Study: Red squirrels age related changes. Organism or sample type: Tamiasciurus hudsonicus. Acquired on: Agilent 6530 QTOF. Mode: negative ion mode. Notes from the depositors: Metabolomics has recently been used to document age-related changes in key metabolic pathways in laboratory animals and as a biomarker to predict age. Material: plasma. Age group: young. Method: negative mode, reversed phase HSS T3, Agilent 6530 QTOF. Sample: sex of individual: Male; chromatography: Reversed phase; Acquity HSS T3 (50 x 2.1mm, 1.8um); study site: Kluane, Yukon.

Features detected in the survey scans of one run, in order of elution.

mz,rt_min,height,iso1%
164.012,0.91,8.3e3,-
218.066,0.91,8.3e3,-
372.105,0.91,6.8e3,-
296.042,0.91,4.2e3,-
286.948,0.91,3.8e3,19
131.044,0.91,3.8e3,-
187.992,0.91,3.4e3,-
166.010,0.91,3.1e3,-
264.074,0.91,2.9e3,-
273.075,0.91,2.3e3,-
149.044,0.91,1.7e3,-
327.929,0.91,1.5e3,-
194.928,0.91,1.7e3,-
308.932,0.91,1.7e3,-
169.013,0.91,1.7e3,-
266.940,0.91,1.6e3,-
260.992,0.91,1.6e3,-
116.036,0.92,8.2e3,-
264.967,0.92,6.5e3,-
137.035,0.92,4.5e3,-
195.045,0.92,1.4e3,-
257.029,0.93,8.2e3,-
224.967,0.93,5.8e3,-
285.062,0.93,2.4e3,-
335.109,0.94,2.2e3,-
283.056,0.94,2.0e3,-
282.048,0.94,1.6e3,-
350.041,0.95,1.9e3,-
165.035,0.95,1.5e3,-
370.057,0.95,1.3e3,-
298.070,0.95,1.3e3,-
280.046,0.96,3.7e3,-
269.026,0.96,2.0e3,-
177.040,0.96,1.8e3,-
379.964,0.96,1.6e3,-
424.136,0.96,3.0e3,27
199.028,0.96,2.1e3,-
210.973,0.96,2.0e3,-
181.064,0.96,1.9e3,-
357.977,0.96,1.7e3,-
